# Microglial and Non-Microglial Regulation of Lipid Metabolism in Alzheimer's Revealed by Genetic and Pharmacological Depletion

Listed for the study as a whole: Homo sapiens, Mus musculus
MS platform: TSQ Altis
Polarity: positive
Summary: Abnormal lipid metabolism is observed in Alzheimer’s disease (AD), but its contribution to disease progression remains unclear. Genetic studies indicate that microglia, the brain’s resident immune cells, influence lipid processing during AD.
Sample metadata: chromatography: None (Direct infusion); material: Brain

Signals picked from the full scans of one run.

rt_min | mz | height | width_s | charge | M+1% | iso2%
0.77 | 905.5 | 3.8e5 | 26 | - | - | -
0.77 | 906.9 | 3.6e5 | 3 | - | - | -
0.77 | 645.9 | 3.5e5 | 4 | - | - | -
0.77 | 641.6 | 3.3e5 | 259 | - | - | -
0.77 | 626.4 | 2.8e5 | 11 | - | - | -
0.77 | 997.5 | 2.7e5 | 32 | - | - | -
0.78 | 576.4 | 5.6e5 | 31 | - | - | -
0.78 | 567.2 | 5.5e5 | 8 | - | - | -
0.78 | 545.1 | 4.6e5 | 6 | - | - | -
0.78 | 551.0 | 4.4e5 | 5 | - | - | -
0.78 | 902.5 | 3.6e5 | 20 | - | - | -
0.78 | 748.6 | 3.6e5 | 5 | - | - | -
0.78 | 944.9 | 3.5e5 | 14 | - | - | -
0.78 | 599.0 | 3.3e5 | 4 | - | - | -
0.78 | 533.7 | 3.2e5 | 18 | - | - | -
0.78 | 859.7 | 3.2e5 | 4 | - | - | -
0.78 | 705.0 | 2.7e5 | 6 | - | - | -
0.78 | 703.0 | 2.6e5 | 9 | - | - | -
0.78 | 909.7 | 2.6e5 | 10 | - | - | -
0.79 | 555.9 | 5.6e5 | 17 | - | - | -
0.79 | 519.3 | 5.4e5 | 5 | - | - | -
0.79 | 520.2 | 4.4e5 | 10 | - | - | -
0.79 | 686.5 | 4.1e5 | 3 | - | - | -
0.79 | 521.3 | 3.6e5 | 9 | - | - | -
0.79 | 639.9 | 3.6e5 | 24 | - | - | -
0.79 | 644.7 | 3.4e5 | 8 | - | - | -
0.79 | 621.8 | 2.8e5 | 5 | - | - | -
0.79 | 661.4 | 1.2e6 | 3 | - | - | -
0.79 | 660.4 | 4.2e5 | 18 | - | - | -
0.79 | 558.0 | 4.1e5 | 9 | - | - | -
0.79 | 699.6 | 3.5e5 | 5 | - | - | -
0.79 | 659.3 | 3.2e5 | 14 | - | - | -
0.79 | 533.3 | 3.1e5 | 6 | - | - | -
0.79 | 959.4 | 2.8e5 | 8 | - | - | -
0.80 | 517.2 | 4.2e5 | 18 | - | - | -
0.80 | 988.6 | 3.4e5 | 258 | 1 | 77 | -
0.80 | 986.6 | 3.4e5 | 8 | 1 | 97 | -
0.80 | 915.5 | 3.2e5 | 278 | - | - | -
0.80 | 581.2 | 3.1e5 | 15 | - | - | -
0.80 | 894.6 | 2.8e5 | 5 | - | - | -
0.80 | 870.2 | 2.8e5 | 6 | - | - | -
0.80 | 927.8 | 2.7e5 | 5 | - | - | -
0.81 | 509.2 | 7.4e5 | 29 | - | - | -
0.81 | 844.5 | 4.7e5 | 21 | - | - | -
0.81 | 685.5 | 4.3e5 | 279 | - | - | -
0.81 | 744.8 | 3.5e5 | 3 | - | - | -
0.81 | 584.2 | 3.0e5 | 21 | - | - | -
0.81 | 801.8 | 2.6e5 | 4 | - | - | -
0.82 | 557.1 | 4.4e5 | 3 | - | - | -
0.82 | 555.0 | 4.3e5 | 8 | - | - | -
0.82 | 952.5 | 3.7e5 | 23 | - | - | -
0.82 | 522.3 | 3.6e5 | 11 | - | - | -
0.82 | 521.0 | 2.9e5 | 4 | - | - | -
0.82 | 993.5 | 2.7e5 | 8 | - | - | -
0.83 | 512.2 | 7.0e5 | 20 | - | - | -
0.83 | 573.5 | 6.9e5 | 16 | - | - | -
0.83 | 698.4 | 3.9e5 | 312 | - | - | -
0.83 | 671.4 | 3.9e5 | 261 | - | - | -
0.83 | 593.6 | 3.5e5 | 3 | - | - | -
0.83 | 686.8 | 3.4e5 | 7 | - | - | -
0.83 | 732.9 | 3.3e5 | 5 | - | - | -
0.83 | 939.6 | 3.2e5 | 259 | 1 | 88 | -
0.83 | 836.9 | 2.9e5 | 3 | - | - | -
0.83 | 537.5 | 2.9e5 | 5 | - | - | -
0.84 | 780.5 | 1.3e6 | 257 | - | - | -
0.84 | 558.4 | 4.8e5 | 13 | - | - | -
0.84 | 597.4 | 4.7e5 | 22 | - | - | -
0.84 | 866.5 | 3.9e5 | 291 | - | - | -
0.84 | 518.3 | 3.6e5 | 12 | - | - | -
0.84 | 745.9 | 3.2e5 | 5 | - | - | -
0.84 | 941.5 | 3.2e5 | 14 | - | - | -
0.84 | 914.0 | 3.1e5 | 16 | - | - | -
0.84 | 822.9 | 3.0e5 | 6 | - | - | -
0.84 | 928.7 | 2.8e5 | 20 | - | - | -
0.84 | 665.4 | 2.7e5 | 6 | - | - | -
0.84 | 748.3 | 3.9e5 | 261 | - | - | -
0.84 | 803.4 | 3.3e5 | 6 | - | - | -
0.84 | 599.1 | 3.2e5 | 10 | - | - | -
0.84 | 508.4 | 3.1e5 | 7 | - | - | -
0.84 | 890.6 | 3.0e5 | 9 | - | - | -
0.84 | 615.8 | 2.9e5 | 3 | - | - | -
0.84 | 583.6 | 2.9e5 | 4 | - | - | -
0.84 | 876.1 | 2.8e5 | 5 | - | - | -
0.85 | 572.5 | 5.1e5 | 12 | - | - | -
0.85 | 531.2 | 3.7e5 | 43 | - | - | -
0.85 | 821.5 | 3.7e5 | 263 | - | - | -
0.85 | 541.2 | 3.4e5 | 10 | - | - | -
0.85 | 656.4 | 3.0e5 | 7 | - | - | -
0.85 | 992.2 | 3.0e5 | 8 | - | - | -
0.85 | 538.0 | 2.9e5 | 6 | - | - | -
0.85 | 994.5 | 2.8e5 | 262 | - | - | -
0.86 | 779.4 | 5.5e5 | 257 | - | - | -
0.86 | 716.4 | 4.2e5 | 252 | - | - | -
0.86 | 554.0 | 3.9e5 | 5 | - | - | -
0.86 | 699.3 | 3.9e5 | 6 | - | - | -
0.86 | 718.5 | 3.9e5 | 12 | - | - | -
0.86 | 717.4 | 3.6e5 | 32 | - | - | -
0.86 | 578.1 | 2.7e5 | 3 | - | - | -
0.87 | 552.9 | 4.9e5 | 11 | - | - | -
0.87 | 513.9 | 3.7e5 | 11 | - | - | -
0.87 | 642.1 | 2.8e5 | 4 | - | - | -
0.87 | 581.5 | 2.7e5 | 5 | - | - | -
0.87 | 643.8 | 2.6e5 | 8 | - | - | -
0.87 | 660.8 | 2.6e5 | 5 | - | - | -
0.88 | 932.1 | 4.0e5 | 8 | - | - | -
0.88 | 949.6 | 3.7e5 | 18 | - | - | -
0.88 | 578.9 | 3.6e5 | 14 | - | - | -
0.88 | 633.0 | 3.3e5 | 5 | - | - | -
0.88 | 638.8 | 3.1e5 | 11 | - | - | -
0.88 | 825.1 | 2.9e5 | 6 | - | - | -
0.89 | 625.3 | 5.5e5 | 6 | - | - | -
0.89 | 570.6 | 3.8e5 | 7 | - | - | -
0.89 | 613.1 | 3.6e5 | 254 | - | - | -
0.89 | 731.4 | 3.4e5 | 12 | - | - | -
0.89 | 610.3 | 3.2e5 | 279 | - | - | -
0.89 | 714.3 | 2.9e5 | 2 | - | - | -
0.90 | 595.3 | 7.7e5 | 21 | 1 | 55 | -
0.90 | 538.3 | 5.1e5 | 20 | - | - | -
0.90 | 553.6 | 4.2e5 | 5 | - | - | -
0.90 | 542.1 | 2.9e5 | 16 | - | - | -
0.90 | 601.6 | 2.9e5 | 4 | - | - | -
0.90 | 587.6 | 2.7e5 | 6 | - | - | -
0.90 | 966.5 | 4.8e5 | 3 | - | - | -
0.90 | 583.2 | 4.7e5 | 18 | - | - | -
0.90 | 965.5 | 3.3e5 | 254 | - | - | -
0.90 | 719.1 | 3.1e5 | 14 | - | - | -
0.90 | 727.4 | 3.0e5 | 276 | - | - | -
0.90 | 581.2 | 2.8e5 | 7 | - | - | -
0.90 | 720.0 | 2.8e5 | 16 | - | - | -
0.90 | 675.7 | 2.6e5 | 5 | - | - | -
0.91 | 513.4 | 5.7e5 | 23 | - | - | -
0.91 | 516.2 | 4.5e5 | 8 | - | - | -
0.91 | 997.3 | 3.9e5 | 248 | - | - | -
0.91 | 536.8 | 3.9e5 | 7 | - | - | -
0.91 | 934.0 | 3.0e5 | 5 | - | - | -
0.91 | 534.3 | 3.0e5 | 13 | - | - | -
0.91 | 923.4 | 2.6e5 | 279 | - | - | -
0.92 | 899.2 | 4.5e5 | 5 | - | - | -
0.92 | 557.4 | 3.5e5 | 5 | - | - | -
0.92 | 911.5 | 3.4e5 | 257 | - | - | -
0.92 | 577.8 | 3.3e5 | 2 | - | - | -
0.92 | 928.4 | 2.7e5 | 250 | - | - | -
0.93 | 561.3 | 5.9e5 | 3 | - | - | -
0.93 | 654.3 | 4.2e5 | 250 | - | - | -
0.93 | 914.2 | 3.6e5 | 5 | 1 | 74 | -
0.93 | 913.2 | 3.4e5 | 8 | - | - | -
0.93 | 894.4 | 3.2e5 | 260 | - | - | -
0.93 | 624.2 | 3.2e5 | 258 | - | - | -
0.93 | 676.4 | 3.1e5 | 10 | - | - | -
0.93 | 634.9 | 3.0e5 | 8 | - | - | -
0.93 | 647.0 | 2.8e5 | 3 | - | - | -
0.93 | 903.1 | 2.6e5 | 7 | - | - | -
0.94 | 573.4 | 6.9e5 | 7 | - | - | -
0.94 | 657.4 | 6.4e5 | 268 | - | - | -
0.94 | 924.6 | 4.4e5 | 5 | - | - | -
0.94 | 617.7 | 4.3e5 | 3 | - | - | -
0.94 | 525.5 | 3.8e5 | 4 | - | - | -
0.94 | 655.9 | 3.5e5 | 5 | - | - | -
0.94 | 544.0 | 2.7e5 | 7 | - | - | -
0.94 | 954.9 | 2.6e5 | 5 | - | - | -
0.94 | 956.5 | 2.6e5 | 3 | - | - | -
0.95 | 580.4 | 4.3e5 | 11 | - | - | -
0.95 | 577.4 | 4.3e5 | 4 | - | - | -
0.95 | 549.2 | 4.1e5 | 5 | - | - | -
0.95 | 532.7 | 3.9e5 | 7 | - | - | -
0.95 | 938.7 | 3.8e5 | 11 | - | - | -
0.95 | 726.0 | 3.2e5 | 248 | - | - | -
0.95 | 949.1 | 3.1e5 | 246 | - | - | -
0.95 | 544.4 | 3.0e5 | 12 | - | - | -
0.95 | 941.4 | 2.8e5 | 5 | - | - | -
0.95 | 772.5 | 6.8e5 | 269 | - | - | -
0.95 | 752.6 | 5.1e5 | 258 | - | - | -
0.95 | 861.3 | 3.9e5 | 4 | - | - | -
0.95 | 574.9 | 3.5e5 | 4 | - | - | -
0.95 | 713.6 | 3.3e5 | 248 | - | - | -
0.95 | 643.0 | 3.3e5 | 2 | - | - | -
0.95 | 668.5 | 3.2e5 | 253 | - | - | -
0.95 | 662.0 | 3.0e5 | 248 | - | - | -
0.95 | 627.0 | 3.0e5 | 260 | - | - | -
0.95 | 976.7 | 3.0e5 | 4 | - | - | -
0.95 | 758.9 | 2.8e5 | 247 | - | - | -
0.96 | 683.9 | 3.4e5 | 9 | - | - | -
0.96 | 546.4 | 2.9e5 | 10 | - | - | -
0.96 | 886.3 | 2.9e5 | 254 | - | - | -
0.96 | 604.9 | 2.8e5 | 249 | - | - | -
0.96 | 926.9 | 2.8e5 | 253 | - | - | -
0.96 | 908.6 | 2.8e5 | 249 | - | - | -
0.96 | 996.2 | 2.6e5 | 4 | - | - | -
0.97 | 615.4 | 3.6e5 | 262 | - | - | -
0.97 | 686.4 | 3.6e5 | 263 | - | - | -
0.97 | 916.4 | 3.5e5 | 255 | - | - | -
0.97 | 516.4 | 3.5e5 | 7 | - | - | -
0.97 | 895.6 | 3.5e5 | 21 | - | - | -
0.97 | 654.7 | 3.5e5 | 3 | - | - | -
0.97 | 620.5 | 3.2e5 | 256 | - | - | -
0.97 | 882.9 | 3.1e5 | 251 | - | - | -
0.97 | 899.7 | 3.0e5 | 250 | - | - | -
0.97 | 751.7 | 2.8e5 | 2 | - | - | -
0.97 | 940.0 | 2.6e5 | 243 | - | - | -
0.98 | 629.3 | 5.0e5 | 256 | - | - | -
0.98 | 630.6 | 3.7e5 | 4 | - | - | -
0.98 | 564.4 | 3.5e5 | 5 | - | - | -
0.98 | 746.0 | 3.1e5 | 247 | - | - | -
0.98 | 531.9 | 3.0e5 | 4 | - | - | -
0.98 | 647.3 | 3.0e5 | 260 | - | - | -
0.98 | 956.7 | 3.0e5 | 255 | - | - | -
0.98 | 991.8 | 2.6e5 | 247 | - | - | -
0.98 | 644.4 | 2.6e5 | 284 | - | - | -
0.99 | 910.5 | 2.9e5 | 275 | - | - | -
0.99 | 704.8 | 2.7e5 | 256 | - | - | -
0.99 | 962.5 | 2.7e5 | 262 | - | - | -
1.00 | 505.3 | 3.6e5 | 11 | - | - | -
1.00 | 597.1 | 3.6e5 | 4 | - | - | -
1.00 | 878.5 | 3.2e5 | 250 | - | - | -
1.00 | 837.5 | 3.2e5 | 310 | - | - | -
1.00 | 642.6 | 3.1e5 | 255 | - | - | -
1.00 | 567.0 | 3.1e5 | 3 | - | - | -
1.00 | 937.5 | 2.9e5 | 253 | - | - | -
1.00 | 998.5 | 2.8e5 | 259 | - | - | -
1.00 | 907.4 | 2.7e5 | 245 | - | - | -
1.00 | 858.5 | 3.6e5 | 261 | - | - | -
1.00 | 826.2 | 3.4e5 | 248 | - | - | -
1.00 | 868.1 | 3.3e5 | 251 | - | - | -
1.00 | 970.7 | 3.1e5 | 251 | - | - | -
1.00 | 819.9 | 3.0e5 | 245 | - | - | -
1.00 | 719.4 | 2.6e5 | 279 | - | - | -
5.02 | 955.5 | 3.5e5 | 247 | - | - | -
5.02 | 748.8 | 2.9e5 | 258 | - | - | -
5.02 | 902.9 | 2.6e5 | 248 | - | - | -
5.03 | 809.1 | 3.1e5 | 244 | - | - | -
5.03 | 659.2 | 2.9e5 | 262 | - | - | -
5.03 | 620.3 | 2.8e5 | 252 | - | - | -
5.03 | 614.9 | 2.6e5 | 247 | - | - | -
5.04 | 639.3 | 5.6e5 | 276 | - | - | -
5.04 | 669.2 | 4.4e5 | 6 | - | - | -
5.06 | 641.0 | 4.4e5 | 5 | - | - | -
5.06 | 762.9 | 3.3e5 | 249 | - | - | -
5.06 | 655.5 | 3.1e5 | 255 | - | - | -
5.07 | 726.5 | 4.7e5 | 266 | - | - | -
5.07 | 974.5 | 3.4e5 | 254 | - | - | -
5.07 | 729.5 | 3.2e5 | 247 | - | - | -
5.07 | 973.7 | 3.1e5 | 4 | - | - | -
5.07 | 728.8 | 2.6e5 | 253 | - | - | -
5.08 | 632.7 | 3.0e5 | 7 | - | - | -
5.10 | 684.5 | 3.5e5 | 264 | - | - | -
5.10 | 618.8 | 3.0e5 | 3 | - | - | -
5.10 | 668.0 | 2.8e5 | 271 | - | - | -
5.11 | 618.3 | 3.4e5 | 14 | - | - | -
5.12 | 621.5 | 3.0e5 | 4 | - | - | -
5.14 | 649.5 | 3.3e5 | 295 | - | - | -
5.15 | 605.3 | 6.8e5 | 6 | - | - | -
5.15 | 672.3 | 2.9e5 | 292 | - | - | -
5.15 | 665.8 | 2.8e5 | 16 | - | - | -
5.16 | 645.3 | 4.3e5 | 18 | - | - | -
5.16 | 647.7 | 3.0e5 | 262 | - | - | -
5.16 | 913.7 | 2.9e5 | 253 | - | - | -
5.16 | 744.4 | 2.6e5 | 6 | - | - | -
5.18 | 661.5 | 3.0e5 | 44 | - | - | -
5.18 | 718.7 | 2.7e5 | 5 | - | - | -
5.18 | 662.9 | 2.6e5 | 10 | - | - | -
5.19 | 603.4 | 7.1e5 | 254 | - | - | -
5.19 | 914.6 | 3.3e5 | 15 | - | - | -
5.19 | 717.6 | 2.6e5 | 23 | - | - | -
5.20 | 608.3 | 3.0e5 | 65 | - | - | -
5.22 | 603.0 | 4.1e5 | 6 | - | - | -
5.22 | 969.8 | 3.1e5 | 4 | 1 | 50 | -
5.22 | 621.1 | 2.8e5 | 262 | - | - | -
5.22 | 655.2 | 2.8e5 | 11 | - | - | -
5.22 | 648.6 | 2.8e5 | 14 | - | - | -
5.22 | 616.9 | 2.7e5 | 15 | - | - | -
5.23 | 878.5 | 4.4e5 | 13 | - | - | -
5.23 | 829.6 | 2.6e5 | 10 | - | - | -
5.24 | 640.0 | 3.1e5 | 266 | - | - | -
5.26 | 638.3 | 3.8e5 | 294 | - | - | -
5.26 | 626.3 | 3.6e5 | 262 | - | - | -
5.27 | 611.2 | 6.5e5 | 3 | - | - | -
5.28 | 864.9 | 2.7e5 | 16 | 1 | 73 | -
5.28 | 706.0 | 2.6e5 | 7 | 1 | 58 | -
5.31 | 754.8 | 3.1e5 | 14 | - | - | -
5.31 | 608.9 | 3.1e5 | 11 | - | - | -
5.32 | 612.7 | 4.1e5 | 6 | - | - | -
5.32 | 856.7 | 3.5e5 | 9 | - | - | -
5.34 | 609.6 | 2.7e5 | 12 | - | - | -
5.34 | 844.2 | 2.7e5 | 6 | - | - | -
5.35 | 650.4 | 4.3e5 | 269 | - | - | -
5.35 | 627.7 | 2.7e5 | 9 | - | - | -
5.35 | 685.3 | 2.7e5 | 25 | - | - | -
5.38 | 639.5 | 3.8e5 | 14 | - | - | -
5.38 | 829.3 | 2.6e5 | 8 | - | - | -
5.39 | 690.6 | 5.0e5 | 10 | - | - | -
5.39 | 616.5 | 3.5e5 | 22 | - | - | -
5.39 | 919.7 | 2.9e5 | 14 | 1 | 62 | -
5.39 | 689.3 | 2.6e5 | 17 | - | - | -
5.40 | 601.0 | 4.8e5 | 6 | - | - | -
5.40 | 705.4 | 3.5e5 | 29 | - | - | -
5.40 | 662.4 | 2.7e5 | 51 | - | - | -
5.40 | 628.5 | 2.6e5 | 16 | - | - | -
5.42 | 667.4 | 3.4e5 | 287 | - | - | -
5.42 | 934.5 | 2.8e5 | 36 | 1 | 75 | -
5.43 | 625.3 | 5.3e5 | 22 | - | - | -
5.43 | 617.7 | 2.8e5 | 15 | - | - | -
5.43 | 865.8 | 2.7e5 | 10 | - | - | -
5.43 | 715.6 | 2.6e5 | 16 | - | - | -
5.44 | 753.8 | 4.0e5 | 9 | - | - | -
5.44 | 684.8 | 2.6e5 | 5 | - | - | -
5.46 | 640.9 | 3.3e5 | 18 | - | - | -
5.47 | 749.7 | 3.0e5 | 14 | 1 | 72 | -
5.47 | 615.1 | 2.8e5 | 19 | - | - | -
5.47 | 733.0 | 2.6e5 | 6 | - | - | -
5.48 | 604.5 | 5.7e5 | 8 | - | - | -
5.48 | 844.5 | 5.4e5 | 31 | - | - | -
5.48 | 699.4 | 4.5e5 | 284 | - | - | -
5.48 | 827.5 | 3.7e5 | 273 | - | - | -
5.48 | 938.4 | 3.3e5 | 20 | - | - | -
5.48 | 669.7 | 2.8e5 | 6 | - | - | -
5.48 | 650.4 | 2.7e5 | 34 | - | - | -
5.48 | 648.4 | 2.7e5 | 20 | - | - | -
5.48 | 643.3 | 2.7e5 | 33 | - | - | -
5.50 | 640.4 | 3.1e5 | 16 | - | - | -
5.50 | 624.1 | 2.9e5 | 21 | - | - | -
5.50 | 928.7 | 2.8e5 | 297 | - | - | -
5.50 | 663.0 | 2.7e5 | 25 | - | - | -
5.50 | 877.2 | 2.6e5 | 6 | - | - | -
5.51 | 822.8 | 3.4e5 | 6 | - | - | -
5.51 | 655.4 | 2.7e5 | 20 | - | - | -
5.51 | 897.7 | 2.6e5 | 10 | - | - | -
5.52 | 678.3 | 4.4e5 | 4 | - | - | -
5.52 | 776.5 | 4.3e5 | 59 | - | - | -
5.52 | 609.2 | 3.6e5 | 45 | - | - | -
5.52 | 627.3 | 2.9e5 | 274 | - | - | -
5.52 | 967.4 | 2.8e5 | 25 | 1 | 87 | -
5.54 | 659.2 | 4.4e5 | 6 | - | - | -
5.54 | 674.7 | 2.8e5 | 7 | - | - | -
5.54 | 831.2 | 2.8e5 | 6 | - | - | -
5.55 | 661.2 | 3.3e5 | 10 | - | - | -
5.55 | 748.9 | 3.2e5 | 15 | - | - | -
5.55 | 661.9 | 3.2e5 | 6 | - | - | -
5.55 | 906.6 | 2.7e5 | 34 | - | - | -
5.55 | 611.1 | 2.7e5 | 72 | - | - | -
5.56 | 845.5 | 4.4e5 | 16 | - | - | -
5.56 | 748.1 | 3.1e5 | 8 | - | - | -
5.56 | 702.3 | 2.7e5 | 36 | - | - | -
5.58 | 921.5 | 4.2e5 | 9 | - | - | -
5.58 | 779.0 | 3.5e5 | 24 | - | - | -
5.58 | 874.7 | 2.8e5 | 9 | - | - | -
5.58 | 617.0 | 2.7e5 | 9 | - | - | -
5.58 | 979.5 | 2.6e5 | 31 | 1 | 75 | -
5.59 | 631.2 | 3.8e5 | 8 | - | - | -
5.59 | 863.4 | 2.9e5 | 30 | - | - | -
5.59 | 961.4 | 2.7e5 | 17 | - | - | -
5.60 | 890.5 | 3.6e5 | 28 | - | - | -
5.60 | 657.8 | 3.1e5 | 21 | - | - | -
5.62 | 605.0 | 3.4e5 | 24 | - | - | -
5.63 | 642.4 | 3.5e5 | 32 | - | - | -
5.63 | 728.5 | 2.7e5 | 22 | - | - | -
5.63 | 885.5 | 2.6e5 | 28 | - | - | -
5.63 | 622.0 | 2.6e5 | 13 | - | - | -
5.64 | 603.1 | 2.9e5 | 3 | - | - | -
5.66 | 636.8 | 3.6e5 | 4 | - | - | -
5.66 | 638.5 | 2.7e5 | 31 | - | - | -
5.67 | 623.3 | 5.7e5 | 6 | 1 | 65 | -
5.67 | 622.4 | 4.4e5 | 14 | - | - | -
5.67 | 708.5 | 4.3e5 | 327 | - | - | -
5.67 | 698.4 | 2.8e5 | 24 | - | - | -
5.67 | 904.1 | 2.7e5 | 5 | 1 | 65 | -
5.68 | 716.2 | 4.0e5 | 10 | 1 | 64 | -
5.68 | 717.9 | 2.9e5 | 9 | - | - | -
5.68 | 896.2 | 2.9e5 | 10 | - | - | -
5.68 | 621.0 | 2.6e5 | 15 | - | - | -
5.70 | 705.5 | 4.9e5 | 8 | - | - | -
5.70 | 902.7 | 3.8e5 | 16 | - | - | -
5.70 | 707.0 | 3.6e5 | 15 | - | - | -
5.70 | 750.1 | 2.9e5 | 7 | - | - | -
5.70 | 640.1 | 2.6e5 | 6 | - | - | -
5.70 | 911.6 | 2.6e5 | 6 | - | - | -
5.71 | 943.6 | 5.4e5 | 8 | - | - | -
5.71 | 777.2 | 2.7e5 | 6 | - | - | -
5.74 | 751.5 | 4.4e5 | 30 | - | - | -
5.74 | 914.5 | 3.5e5 | 37 | - | - | -
5.74 | 608.6 | 2.8e5 | 21 | - | - | -
5.75 | 669.4 | 4.8e5 | 100 | - | - | -
5.75 | 663.5 | 3.3e5 | 68 | - | - | -
5.75 | 673.4 | 2.6e5 | 27 | - | - | -
5.76 | 647.4 | 4.1e5 | 27 | - | - | -
5.76 | 684.8 | 2.7e5 | 13 | - | - | -
5.78 | 868.6 | 2.8e5 | 25 | - | - | -
5.79 | 744.5 | 2.8e5 | 319 | - | - | -
5.80 | 619.3 | 4.9e5 | 8 | - | - | -
5.80 | 962.6 | 3.6e5 | 46 | 1 | 61 | -
5.80 | 687.7 | 3.5e5 | 41 | - | - | -
5.80 | 962.0 | 3.3e5 | 10 | - | - | -
5.80 | 638.1 | 3.1e5 | 20 | - | - | -
5.80 | 733.6 | 2.9e5 | 48 | - | - | -
5.80 | 823.8 | 2.9e5 | 8 | - | - | -
5.80 | 691.6 | 2.7e5 | 30 | - | - | -
5.82 | 892.5 | 5.8e5 | 4 | - | - | -
5.82 | 783.7 | 4.2e5 | 3 | - | - | -
5.82 | 601.3 | 4.0e5 | 71 | - | - | -
5.82 | 809.6 | 3.5e5 | 8 | - | - | -
5.82 | 631.1 | 3.1e5 | 6 | - | - | -
